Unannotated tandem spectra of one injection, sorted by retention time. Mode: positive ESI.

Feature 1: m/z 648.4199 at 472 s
Ion m/z	rel. int.
111.1146	6
151.1500	9
169.1022	5
487.4652	8
542.1863	9
544.2391	6
571.2030	6
645.3940	7
646.4724	8
648.4188	100

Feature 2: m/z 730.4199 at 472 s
Ion m/z	rel. int.
109.1040	2
121.0649	2
127.1510	3
139.0871	4
149.0592	11
150.0625	7
175.0731	3
183.2132	4
207.1722	2
234.1919	2
247.2289	2
276.2332	4
277.2401	3
292.0899	3
303.2425	3
313.2714	4
339.2603	3
457.2912	2
607.3770	3
688.9395	3
697.4141	3
697.9135	3
706.4216	2
715.4113	3
726.4665	6
727.4673	4
728.3733	2
730.4211	100

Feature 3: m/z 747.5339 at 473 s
Ion m/z	rel. int.
114.1298	3
121.0662	3
129.0918	3
276.2295	3
293.1722	4
314.2788	5
321.2443	5
393.2268	3
520.2883	3
635.4125	4
636.4131	8
664.4429	3
709.3995	3
728.5085	5
744.5065	4
745.3879	6
745.5208	38
747.5393	100

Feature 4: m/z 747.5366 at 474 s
Ion m/z	rel. int.
109.1002	3
117.0713	2
129.0947	3
207.1695	3
276.2310	10
294.2339	3
314.2829	2
321.2494	3
339.2622	3
340.2641	6
410.2397	3
583.2755	2
635.4159	3
654.4534	3
673.4637	2
691.4682	3
697.4120	3
708.4076	3
708.9094	4
717.9147	3
718.4294	4
727.4076	2
736.4250	2
744.3996	3
745.3970	4
745.4579	3
745.5202	16
747.5359	100

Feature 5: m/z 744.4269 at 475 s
Ion m/z	rel. int.
109.1022	47
183.1066	31
276.2352	62
277.2361	58
294.2447	32
313.2753	39
321.2472	35
339.2622	33
396.2213	48
428.2128	39
429.2187	41
473.2258	42
515.2552	49
549.4910	34
654.4373	50
697.4087	36
708.4036	49
708.9234	32
719.3951	100
720.3928	71
726.4154	38
735.4198	67
735.9175	43
737.4064	38
738.4086	39
740.5527	48
741.4912	36
744.4316	53

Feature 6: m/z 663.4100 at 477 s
Ion m/z	rel. int.
100.1128	5
105.0339	11
115.0882	5
149.0598	100
150.0634	13
233.1892	14
281.1352	6
659.4882	7
660.5007	15
661.3574	6
661.4548	7
661.5016	6

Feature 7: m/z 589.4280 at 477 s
Ion m/z	rel. int.
105.0883	5
109.1025	5
119.0860	9
135.0865	6
154.1209	5
157.0985	9
323.7426	5
379.3890	18
411.3630	58
412.3656	13
415.4139	5
429.3712	13
589.4276	100

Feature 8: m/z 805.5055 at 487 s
Ion m/z	rel. int.
131.0844	6
185.0434	9
313.1714	6
313.2739	13
349.2434	10
381.3242	6
497.3091	16
505.2310	6
549.2646	8
569.3329	6
585.4534	6
788.4952	7
803.4892	15
805.5041	100

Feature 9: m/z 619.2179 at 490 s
Ion m/z	rel. int.
163.1452	22
337.1992	24
360.2317	17
393.9747	28
413.9753	18
415.9762	24
472.2263	42
473.2193	30
474.2400	95
475.2472	39
477.9979	16
486.2074	31
487.2029	18
488.2276	16
489.2217	16
490.2439	24
497.1894	30
498.2132	18
499.2161	32
500.2169	22
532.2080	32
533.2148	23
534.2240	48
535.2248	22
540.0079	30
616.4465	15
617.4166	24
619.2176	100

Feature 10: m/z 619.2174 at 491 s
Ion m/z	rel. int.
130.0727	17
163.1423	15
331.9488	34
360.2353	18
393.9667	34
413.9770	23
457.1843	14
471.2161	14
472.2233	34
473.2263	52
474.2403	63
475.2443	18
475.9937	21
477.9898	14
488.2170	15
489.2268	24
490.2315	29
499.2144	36
500.2233	26
532.2155	18
534.2265	47
540.0074	39
558.0118	14
561.2153	23
565.2538	15
617.4188	18
617.4520	26
619.2178	100

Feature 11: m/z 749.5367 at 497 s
Ion m/z	rel. int.
95.0869	5
173.1145	7
175.1379	8
311.2555	7
339.2591	8
497.2988	9
550.4938	6
745.5174	8
745.5783	5
746.5358	7
747.3703	8
747.5319	12
749.5367	100

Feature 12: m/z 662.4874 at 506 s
Ion m/z	rel. int.
307.2203	19
659.4808	26
660.4978	23
662.4874	100

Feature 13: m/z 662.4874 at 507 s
Ion m/z	rel. int.
107.0838	10
119.0857	14
163.1126	8
177.1157	14
251.0708	13
273.1878	8
320.1933	8
659.4175	11
659.4803	9
660.5008	13
660.9495	21
662.4904	100

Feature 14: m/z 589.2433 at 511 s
Ion m/z	rel. int.
145.1028	4
447.2181	4
459.2090	4
460.2241	9
461.2295	7
471.2163	7
472.2192	4
473.2299	4
474.2398	3
485.2336	12
486.2336	4
487.2474	16
488.2518	4
489.2268	3
491.2020	3
492.2523	4
501.2292	4
505.2227	6
529.2227	16
530.2294	19
531.2363	17
532.2424	9
533.2507	38
564.2451	3
565.2748	4
586.4518	3
587.4104	11
589.2446	100

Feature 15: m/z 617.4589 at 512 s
Ion m/z	rel. int.
123.1169	6
133.0859	11
134.0938	5
151.1492	6
177.1131	6
205.1957	5
210.1173	9
476.0539	5
487.4794	17
510.2044	6
539.2445	14
540.2402	13
541.2569	6
614.3765	8
614.4279	8
614.5190	8
615.2702	12
615.4201	7
617.4605	100

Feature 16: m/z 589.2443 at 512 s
Ion m/z	rel. int.
431.1852	4
433.2369	4
447.2184	10
459.2173	5
460.2246	19
461.2323	10
471.2122	3
473.2299	6
474.2346	3
477.2265	4
485.2344	15
486.2335	7
487.2437	3
488.2565	3
492.2507	7
501.2276	3
502.2319	3
505.2235	23
529.2229	16
530.2284	13
531.2334	6
532.2408	4
533.2542	86
561.2480	3
564.2344	8
565.2816	4
587.4183	3
589.2442	100

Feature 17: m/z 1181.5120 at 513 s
Ion m/z	rel. int.
589.2441	100
590.2469	40
591.2559	23
592.2612	9
593.2748	81
594.2791	23
595.2845	5

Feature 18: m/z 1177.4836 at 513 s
Ion m/z	rel. int.
539.2419	4
589.2439	100
590.2471	38
591.2505	14
592.2618	3
593.2742	24
594.2749	9
595.2730	3

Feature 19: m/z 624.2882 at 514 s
Ion m/z	rel. int.
331.9554	5
459.2174	11
460.2275	7
476.2176	18
485.2327	20
486.2088	14
487.2129	5
499.2094	7
503.2394	10
504.2449	5
515.2411	25
516.2489	8
521.2516	14
531.2410	36
532.2429	20
533.2440	5
540.0077	7
549.2485	72
550.2527	24
551.2578	5
558.0197	7
559.2305	44
560.2379	9
561.2437	5
591.2614	21
592.2611	15
622.0302	42
624.2881	100

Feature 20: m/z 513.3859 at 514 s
Ion m/z	rel. int.
133.0839	41
134.0926	27
144.0754	21
166.0900	41
177.1140	58
188.1024	38
210.1150	23
225.2571	22
232.1246	45
239.1466	23
283.1908	40
298.1620	27
313.3106	45
384.2396	47
395.2258	58
421.2433	21
493.4040	79
494.4095	59
495.4175	40
496.3614	30
504.8696	60
505.3682	72
505.8719	24
506.3839	21
507.3532	74
507.8553	100
510.4297	43
511.4412	78

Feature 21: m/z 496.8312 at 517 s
Ion m/z	rel. int.
133.0850	31
134.0869	30
172.0953	15
186.1171	20
188.1014	39
210.1145	23
221.1369	14
254.1406	41
268.1169	25
276.1514	22
283.2612	57
284.2661	23
373.7118	37
377.2102	16
417.2785	26
419.3285	21
485.3349	36
485.8398	23
486.3413	28
493.8477	22
494.3463	27
494.4059	15
494.5660	40
494.8335	27
496.8305	100

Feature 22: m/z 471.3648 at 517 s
Ion m/z	rel. int.
177.6127	4
392.2199	11
471.3644	100

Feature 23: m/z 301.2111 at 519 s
Ion m/z	rel. int.
137.1294	3
181.1596	3
182.1572	3
187.1719	3
221.2243	4
239.2360	4
240.2395	16
241.2378	4
257.2475	17
258.0839	2
258.2506	70
259.2526	13
276.2592	15
277.2639	8
299.3106	6
301.2119	100

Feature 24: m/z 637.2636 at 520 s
Ion m/z	rel. int.
162.1224	5
309.2786	16
479.2427	8
487.2014	7
491.2432	24
492.2457	17
493.2589	15
499.2119	6
501.2303	14
503.2414	7
519.2283	6
533.2533	6
536.2291	7
537.2436	21
547.2318	8
548.2332	11
549.2534	6
550.2563	50
551.2608	27
552.2714	22
553.2797	9
563.2292	8
564.2343	8
565.2410	5
634.4174	29
635.2560	11
635.4249	19
637.2640	100

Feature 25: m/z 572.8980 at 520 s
Ion m/z	rel. int.
133.0865	38
144.0748	23
145.0995	23
210.1137	29
213.1606	19
276.2301	22
277.2147	15
295.1788	20
305.1540	18
317.1807	33
335.7476	17
337.1904	25
386.2244	15
428.7637	22
439.2522	27
559.3813	16
561.9069	45
562.4082	20
562.9235	18
564.3862	28
564.8842	45
569.5296	30
570.3802	16
570.4297	19
570.5302	33
570.9175	24
571.3941	18
572.8976	100

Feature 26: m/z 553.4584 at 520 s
Ion m/z	rel. int.
107.0493	4
133.0847	4
148.1216	3
155.1026	4
177.1106	4
221.1364	3
295.1920	4
301.2114	93
302.2157	3
319.2191	4
371.1014	3
536.3773	3
542.3680	3
551.2971	4
551.4370	3
553.4582	100

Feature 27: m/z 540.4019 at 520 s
Ion m/z	rel. int.
217.1949	6
221.1411	5
264.1952	7
418.2802	6
538.3909	6
540.4015	100

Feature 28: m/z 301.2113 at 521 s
Ion m/z	rel. int.
95.0869	4
103.0752	3
107.0871	4
123.1158	4
178.1683	3
202.1909	3
239.2348	9
240.2396	15
240.2735	4
241.2395	7
257.2477	14
258.2506	100
259.2534	18
260.2575	5
275.2526	7
276.2603	21
299.3218	3
301.2107	72

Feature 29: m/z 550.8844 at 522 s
Ion m/z	rel. int.
107.0489	54
108.0518	11
121.0636	14
133.0861	23
145.1001	13
149.0596	73
150.0622	12
163.1124	38
167.0685	29
168.0722	13
177.1113	19
219.1737	13
221.1339	12
254.1399	17
276.1508	10
383.3463	11
401.7851	10
419.3517	100
420.3536	24
475.4117	93
476.4161	33
539.8892	20
540.3916	14
542.3790	14
542.8686	30
548.4149	12
549.2830	14
550.8828	37

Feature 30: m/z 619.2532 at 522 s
Ion m/z	rel. int.
204.9732	7
360.2345	9
415.9736	12
474.2386	8
484.1850	8
498.2035	8
499.2070	14
500.2235	22
501.2213	21
502.2278	8
515.2396	8
527.2097	8
529.1914	12
531.2053	10
532.1973	7
540.0042	11
543.2025	21
544.2073	10
545.2150	28
546.2196	8
547.2407	8
549.2498	17
558.0178	9
591.2545	7
616.4558	8
617.2382	62
617.4558	20
619.2511	100

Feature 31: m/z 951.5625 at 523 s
Ion m/z	rel. int.
107.0817	4
149.0208	6
156.1426	8
182.1164	4
200.1647	37
201.1705	7
221.1898	7
233.1905	4
239.1770	4
271.2671	6
313.2730	7
358.2116	6
587.4645	5
588.4722	5
659.3613	10
660.3777	10
696.3325	6
789.5206	5
948.7128	10
949.5465	19
949.7002	5
951.5637	100

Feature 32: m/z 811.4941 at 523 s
Ion m/z	rel. int.
147.1214	12
188.0520	7
201.1621	7
243.0865	8
243.1595	9
289.1823	7
307.2234	7
313.2779	10
333.2385	8
335.1874	6
341.2072	7
430.7785	16
491.2615	12
493.2770	11
494.2811	8
497.3070	9
507.2517	7
531.2758	7
553.2621	6
559.2881	6
623.3773	8
659.3586	7
807.4653	22
807.5784	13
808.4704	14
808.5684	16
809.4887	99
811.4945	100

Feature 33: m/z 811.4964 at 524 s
Ion m/z	rel. int.
105.0709	5
159.1145	7
184.0743	8
195.1452	7
235.2071	6
241.1597	5
309.2340	7
313.2706	7
341.2085	7
347.2168	6
389.2272	6
407.2284	6
491.2649	10
493.2748	13
494.2773	6
497.2957	7
507.2453	9
533.2709	8
535.2812	5
551.2670	7
553.2587	7
560.2990	7
649.4515	6
807.4791	15
808.4709	15
808.5947	14
809.4850	55
811.4944	100

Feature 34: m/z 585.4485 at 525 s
Ion m/z	rel. int.
313.2780	7
331.2329	5
443.2172	8
456.2297	6
457.2410	7
483.2220	13
484.2246	8
485.2331	44
486.2393	17
489.2302	10
501.2315	11
502.2361	13
511.2055	5
511.3754	29
512.3786	12
513.2276	25
514.2345	8
515.2056	6
527.2064	7
529.2235	29
530.2292	7
541.4590	17
542.4648	7
545.2560	10
570.4482	6
583.3830	6
583.4338	7
585.4481	100

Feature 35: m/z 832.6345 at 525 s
Ion m/z	rel. int.
103.0751	10
133.0877	18
135.1112	6
175.1328	5
177.1118	11
225.2636	5
291.2177	6
301.2099	24
302.2054	6
313.2750	10
355.2598	6
357.3713	5
495.2919	6
497.3136	10
517.2724	8
553.4568	10
575.4358	8
621.4184	6
688.4445	11
701.4095	8
742.4305	6
782.4664	5
815.6105	14
816.6152	11
828.4921	14
829.5027	31
830.5027	22
832.6328	100

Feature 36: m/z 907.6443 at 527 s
Ion m/z	rel. int.
144.1014	4
145.0632	3
156.1378	6
161.1191	5
200.1643	100
201.1672	9
202.1693	5
259.2185	3
277.2071	3
367.2717	4
373.2256	3
538.2551	4
553.4536	5
608.2477	6
625.2637	4
626.2712	6
708.4074	3
869.5752	4
890.6206	8
891.6174	3
903.5577	10
904.5730	6
904.6895	5
905.5614	5
905.6801	9
907.6443	38

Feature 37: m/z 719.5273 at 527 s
Ion m/z	rel. int.
105.0731	3
121.0968	3
131.0858	7
241.1408	3
257.1972	3
383.1677	5
384.1989	3
640.4316	3
703.2734	5
715.4493	3
715.5660	4
716.4567	7
717.3520	4
717.4387	3
719.5256	100

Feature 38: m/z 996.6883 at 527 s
Ion m/z	rel. int.
109.1014	8
133.0880	16
155.0776	8
177.1126	23
991.7286	30
992.5410	8
992.7310	16
993.7360	12
996.6900	100

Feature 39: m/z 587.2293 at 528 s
Ion m/z	rel. int.
455.2262	9
456.2231	7
457.2355	5
481.2010	9
482.2086	6
483.2173	18
484.2192	9
485.2297	19
486.2363	3
487.2096	9
496.1772	4
499.2099	4
511.2099	16
511.3738	13
512.2141	6
512.3854	5
513.2346	8
514.2036	5
527.2066	9
529.2201	6
530.2219	4
531.2412	5
541.4577	13
542.4644	4
543.2443	4
545.2482	6
585.4484	36
587.2278	100

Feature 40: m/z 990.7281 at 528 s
Ion m/z	rel. int.
111.1188	8
117.0902	14
133.0852	31
177.1122	12
313.2727	6
440.2568	5
460.3000	7
973.6985	11
987.5427	10
987.5961	5
988.4886	7
990.7277	100

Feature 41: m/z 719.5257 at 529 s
Ion m/z	rel. int.
117.0908	6
119.0875	4
121.1010	6
187.1063	5
206.1495	6
359.7354	4
559.3903	4
703.2708	7
715.4578	4
716.4492	9
717.4050	6
719.5248	100

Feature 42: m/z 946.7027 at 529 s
Ion m/z	rel. int.
97.1060	3
109.0970	4
112.1212	5
117.0929	5
131.0669	5
133.0871	24
161.1209	3
175.0971	4
175.1466	3
177.1123	10
186.1434	3
200.1715	3
233.1673	3
257.1215	3
259.0776	5
277.2947	5
295.2025	4
313.2736	5
333.2423	5
431.2021	3
505.3363	5
539.2386	3
540.2335	4
929.6700	7
930.6711	3
944.4882	3
944.6860	3
946.7057	100

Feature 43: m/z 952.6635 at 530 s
Ion m/z	rel. int.
133.0874	7
137.0957	6
159.1170	6
161.1301	6
177.1139	8
200.1624	7
221.1872	7
222.1177	5
242.2038	5
245.1175	4
259.2025	6
299.1962	5
333.2462	12
334.2425	7
347.0865	6
609.4474	11
610.4595	8
627.4576	6
679.3229	9
947.7044	8
948.5735	6
948.7059	13
949.5766	4
949.6418	5
949.7108	6
950.5037	5
950.7064	6
952.6613	100

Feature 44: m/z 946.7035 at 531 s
Ion m/z	rel. int.
95.0857	5
117.0901	7
125.1365	5
133.0851	13
134.0890	4
175.1318	4
177.1129	13
200.1667	5
219.1579	6
333.2428	5
335.2483	6
588.4757	6
667.2545	6
929.6778	7
942.6027	5
943.6081	7
943.6786	5
944.5442	8
946.7028	100

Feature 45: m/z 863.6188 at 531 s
Ion m/z	rel. int.
144.1013	3
156.1380	5
200.1650	100
201.1665	13
579.2357	4
846.5968	4
847.6138	3
861.5325	4
863.6158	20

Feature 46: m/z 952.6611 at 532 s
Ion m/z	rel. int.
109.0989	12
115.0887	12
173.1201	10
233.1848	12
239.1873	11
257.1912	16
273.1435	15
276.2353	15
327.2265	14
333.2464	24
535.2695	10
609.4512	13
610.4443	12
947.7389	20
948.7061	30
949.5512	15
949.7188	14
950.6219	17
950.7056	15
952.6641	100

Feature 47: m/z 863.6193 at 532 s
Ion m/z	rel. int.
112.1136	4
145.1021	7
171.1200	4
184.0729	4
188.1404	7
200.1647	100
201.1680	9
205.1702	6
220.1095	6
313.2713	5
335.2352	5
541.4449	4
579.2358	10
609.2159	4
846.5913	10
859.5621	4
860.5598	4
860.6662	8
861.5455	6
863.6188	25

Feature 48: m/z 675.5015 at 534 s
Ion m/z	rel. int.
166.1239	4
175.1346	3
206.1564	4
672.4896	9
673.3430	5
673.4161	5
673.5027	6
675.5010	100

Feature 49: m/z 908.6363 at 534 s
Ion m/z	rel. int.
97.0644	10
133.0857	8
185.1342	10
193.0910	5
200.1659	14
349.2601	5
381.2751	5
609.2471	8
626.2772	6
904.5745	9
904.6798	14
905.5658	7
905.6901	12
906.5268	8
906.6943	8
908.6396	100

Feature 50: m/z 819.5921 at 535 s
Ion m/z	rel. int.
156.1389	5
200.1649	100
201.1675	19
802.5682	5
819.5940	19

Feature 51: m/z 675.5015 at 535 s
Ion m/z	rel. int.
101.0568	5
135.1176	5
505.3526	4
672.4258	5
672.4902	8
672.5540	6
673.3893	4
673.4918	9
675.5012	100

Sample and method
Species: Cyanobacteria
Acquired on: maXis
Project: Cyanobacteria Plate 32 33 34
